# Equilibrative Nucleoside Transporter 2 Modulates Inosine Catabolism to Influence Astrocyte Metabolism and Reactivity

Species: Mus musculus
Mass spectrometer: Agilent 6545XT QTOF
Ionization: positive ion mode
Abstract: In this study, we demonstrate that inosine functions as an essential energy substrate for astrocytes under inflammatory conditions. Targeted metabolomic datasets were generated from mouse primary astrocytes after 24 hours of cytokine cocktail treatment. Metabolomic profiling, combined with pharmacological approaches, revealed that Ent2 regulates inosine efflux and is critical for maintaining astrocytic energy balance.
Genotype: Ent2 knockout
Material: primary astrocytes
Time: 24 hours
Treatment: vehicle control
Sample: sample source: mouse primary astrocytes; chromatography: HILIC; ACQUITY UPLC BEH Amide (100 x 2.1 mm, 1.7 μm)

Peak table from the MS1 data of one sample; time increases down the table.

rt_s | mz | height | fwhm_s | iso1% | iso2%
831 | 198.196 | 2.9e2 | 3 | - | -
833 | 82.914 | 3.2e2 | 20 | - | -
834 | 152.070 | 3.6e2 | 31 | - | -
834 | 93.070 | 2.8e2 | 14 | - | -
835 | 290.883 | 3.1e2 | 9 | - | -
836 | 162.898 | 3.4e2 | 11 | - | -
836 | 105.954 | 3.4e2 | 9 | - | -
836 | 195.138 | 2.9e2 | 5 | - | -
836 | 391.283 | 2.9e2 | 3 | - | -
836 | 79.054 | 3.2e2 | 6 | - | -
836 | 251.981 | 2.7e2 | 4 | - | -
837 | 139.094 | 4.0e2 | 106 | - | -
837 | 81.913 | 2.5e2 | 2 | - | -
837 | 153.091 | 2.8e2 | 10 | - | -
839 | 118.122 | 2.6e2 | 4 | - | -
839 | 137.097 | 2.7e2 | 6 | - | -
840 | 109.064 | 4.1e2 | 26 | - | -
842 | 122.097 | 3.4e2 | 4 | - | -
842 | 142.034 | 2.6e2 | 5 | - | -
843 | 77.038 | 3.2e2 | 7 | - | -
843 | 123.055 | 2.8e2 | 5 | - | -
844 | 222.112 | 3.6e2 | 16 | - | -
845 | 74.096 | 6.5e2 | 30 | - | -
845 | 183.102 | 2.8e2 | 4 | - | -
845 | 393.285 | 2.7e2 | 4 | - | -
846 | 115.076 | 4.8e2 | 15 | - | -
846 | 288.288 | 4.3e2 | 15 | - | -
846 | 139.075 | 3.2e2 | 4 | - | -
847 | 91.054 | 3.0e2 | 6 | - | -
847 | 156.138 | 2.7e2 | 3 | - | -
847 | 110.096 | 3.7e2 | 4 | - | -
848 | 55.054 | 2.8e2 | 6 | - | -
849 | 129.102 | 9.1e2 | 22 | - | -
849 | 122.096 | 3.5e2 | 8 | - | -
849 | 372.830 | 3.1e2 | 6 | - | -
849 | 146.926 | 2.8e2 | 8 | - | -
851 | 117.110 | 2.9e2 | 4 | - | -
853 | 485.429 | 3.1e2 | 15 | - | -
853 | 110.071 | 2.8e2 | 4 | - | -
856 | 112.095 | 3.9e2 | 51 | - | -
857 | 399.346 | 2.4e2 | 5 | - | -
858 | 110.096 | 3.7e2 | 14 | - | -
858 | 234.917 | 3.1e2 | 15 | - | -
859 | 117.110 | 2.9e2 | 5 | - | -
859 | 109.101 | 2.5e2 | 3 | - | -
860 | 194.116 | 3.3e2 | 8 | - | -
860 | 162.899 | 4.2e2 | 74 | - | -
860 | 124.086 | 3.9e2 | 10 | - | -
860 | 288.288 | 3.3e2 | 5 | - | -
860 | 99.972 | 3.3e2 | 16 | - | -
862 | 169.084 | 3.0e2 | 3 | - | -
862 | 222.112 | 3.6e2 | 3 | - | -
863 | 109.101 | 2.8e2 | 4 | - | -
864 | 263.145 | 2.7e2 | 9 | - | -
864 | 115.076 | 3.8e2 | 3 | - | -
864 | 81.913 | 3.2e2 | 15 | - | -
866 | 113.060 | 4.4e2 | 4 | - | -
867 | 427.377 | 3.5e2 | 6 | - | -
867 | 124.086 | 4.2e2 | 34 | - | -
867 | 126.021 | 3.8e2 | 10 | - | -
867 | 485.428 | 3.1e2 | 3 | - | -
868 | 104.107 | 1.4e3 | 37 | - | -
868 | 372.829 | 2.9e2 | 3 | - | -
868 | 110.071 | 2.8e2 | 4 | - | -
869 | 143.018 | 3.5e2 | 17 | - | -
872 | 101.008 | 3.8e2 | 14 | - | -
872 | 115.076 | 3.9e2 | 10 | - | -
872 | 139.094 | 3.1e2 | 7 | - | -
873 | 124.076 | 4.2e2 | 9 | - | -
873 | 149.023 | 3.8e2 | 35 | - | -
873 | 99.972 | 3.4e2 | 14 | - | -
873 | 152.070 | 3.3e2 | 7 | - | -
874 | 104.993 | 4.0e2 | 17 | - | -
874 | 288.288 | 3.4e2 | 19 | - | -
874 | 146.926 | 2.7e2 | 6 | - | -
875 | 153.138 | 2.8e2 | 4 | - | -
876 | 81.913 | 3.2e2 | 9 | - | -
876 | 113.060 | 4.5e2 | 13 | - | -
877 | 99.978 | 3.6e2 | 11 | - | -
878 | 110.071 | 3.6e2 | 11 | - | -
879 | 146.926 | 3.1e2 | 11 | - | -
879 | 91.054 | 2.9e2 | 5 | - | -
880 | 399.346 | 3.2e2 | 7 | - | -
880 | 153.138 | 3.5e2 | 16 | - | -
881 | 241.002 | 3.3e2 | 16 | - | -
881 | 391.284 | 2.3e2 | 3 | - | -
882 | 143.117 | 2.8e2 | 7 | - | -
883 | 222.113 | 3.3e2 | 16 | - | -
883 | 139.094 | 2.8e2 | 4 | - | -
884 | 74.096 | 3.5e2 | 25 | - | -
884 | 139.075 | 3.1e2 | 2 | - | -
884 | 372.829 | 3.3e2 | 13 | - | -
884 | 94.930 | 3.0e2 | 7 | - | -
884 | 84.996 | 2.7e2 | 7 | - | -
885 | 99.972 | 3.7e2 | 6 | - | -
885 | 109.101 | 3.2e2 | 12 | - | -
886 | 399.346 | 2.7e2 | 8 | - | -
887 | 105.954 | 3.7e2 | 29 | - | -
887 | 393.285 | 3.1e2 | 12 | - | -
887 | 391.283 | 2.6e2 | 5 | - | -
